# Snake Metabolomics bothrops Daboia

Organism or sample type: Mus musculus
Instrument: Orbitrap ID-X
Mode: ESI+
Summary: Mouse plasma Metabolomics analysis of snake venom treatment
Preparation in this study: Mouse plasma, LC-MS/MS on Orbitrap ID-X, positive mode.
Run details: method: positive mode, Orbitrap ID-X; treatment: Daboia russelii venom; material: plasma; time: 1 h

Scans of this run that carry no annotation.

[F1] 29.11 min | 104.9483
Ion m/z | 51.9057 | 55.9346 | 55.9813 | 56.9424 | 59.0685 | 65.0760 | 72.9373 | 77.0793 | 90.9479 | 91.0562 | 95.0493
RelativeIntensity | 4 | 6 | 4 | 7 | 100 | 4 | 43 | 6 | 40 | 14 | 22

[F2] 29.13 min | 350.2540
Ion m/z | 77.0419 | 91.0576 | 93.0369 | 95.0161 | 105.0732 | 107.0524 | 109.0317 | 119.0888 | 123.0473 | 123.0837 | 133.1045 | 135.0838 | 143.0888 | 144.1204 | 147.1201 | 151.1151 | 171.1202 | 218.1575 | 350.2547
RelativeIntensity | 5 | 2 | 4 | 3 | 60 | 16 | 8 | 19 | 4 | 3 | 64 | 16 | 17 | 2 | 19 | 2 | 100 | 11 | 14

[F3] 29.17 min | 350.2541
Ion m/z | 77.0419 | 91.0576 | 93.0368 | 95.0160 | 105.0732 | 107.0524 | 109.0317 | 119.0888 | 121.0681 | 123.0472 | 123.0837 | 133.1044 | 135.0838 | 143.0888 | 147.1200 | 171.1202 | 218.1575 | 350.2545
RelativeIntensity | 7 | 2 | 4 | 3 | 56 | 15 | 8 | 19 | 2 | 5 | 3 | 65 | 18 | 18 | 19 | 100 | 10 | 13

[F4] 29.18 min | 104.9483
Ion m/z | 50.8999 | 55.9346 | 56.9425 | 57.9461 | 58.0031 | 59.0685 | 72.9373 | 77.0792 | 90.9479 | 91.0563 | 95.0494 | 95.1300
RelativeIntensity | 5 | 10 | 7 | 5 | 6 | 100 | 52 | 8 | 33 | 18 | 15 | 5

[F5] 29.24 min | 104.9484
Ion m/z | 56.9424 | 59.0685 | 72.9373 | 77.0791 | 79.9099 | 86.8779 | 90.9479 | 90.9509 | 91.0564 | 95.0495
RelativeIntensity | 9 | 100 | 46 | 7 | 5 | 5 | 30 | 7 | 12 | 6

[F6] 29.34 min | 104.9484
Ion m/z | 55.9604 | 56.9424 | 59.0685 | 61.0119 | 72.9373 | 77.0791 | 90.9478 | 91.0563 | 95.0495
RelativeIntensity | 5 | 6 | 100 | 5 | 37 | 12 | 26 | 21 | 7

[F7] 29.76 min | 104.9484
Ion m/z | 56.9424 | 58.9429 | 59.0685 | 66.9052 | 72.9374 | 73.0456 | 77.0791 | 90.9479 | 91.0564 | 95.0493
RelativeIntensity | 5 | 4 | 100 | 4 | 19 | 3 | 6 | 11 | 17 | 6

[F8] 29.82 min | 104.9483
Ion m/z | 53.0722 | 58.9430 | 59.0685 | 72.9373 | 77.0791 | 90.9479 | 91.0563 | 93.0542 | 95.0493
RelativeIntensity | 3 | 4 | 100 | 15 | 8 | 12 | 17 | 3 | 9

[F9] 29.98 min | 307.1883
Ion m/z | 68.9498 | 74.9951 | 90.9769 | 113.0601 | 119.0854 | 121.9619 | 164.8209 | 172.8715 | 203.1444 | 219.1740 | 275.1642 | 293.2949 | 307.1886
RelativeIntensity | 6 | 7 | 10 | 10 | 6 | 6 | 6 | 6 | 6 | 8 | 11 | 6 | 100

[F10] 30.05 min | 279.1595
Ion m/z | 57.0700 | 121.0285 | 149.0233 | 163.0391 | 163.1119 | 181.0497 | 219.1746
RelativeIntensity | 21 | 7 | 100 | 3 | 6 | 2 | 42

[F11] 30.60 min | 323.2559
Ion m/z | 69.0701 | 81.0700 | 95.0858 | 107.0858 | 109.1012 | 130.0986 | 133.1012 | 168.9493 | 225.1836 | 242.1335 | 277.0969 | 278.2479 | 295.1227 | 295.1583 | 297.7282 | 323.2560
RelativeIntensity | 13 | 7 | 15 | 7 | 11 | 5 | 7 | 6 | 6 | 6 | 6 | 6 | 7 | 6 | 7 | 100

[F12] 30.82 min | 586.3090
Ion m/z | 85.1013 | 86.0966 | 95.0857 | 104.1071 | 109.1013 | 146.9817 | 313.2736 | 459.2478 | 518.3212 | 519.3242
RelativeIntensity | 3 | 16 | 3 | 2 | 2 | 52 | 35 | 41 | 100 | 3
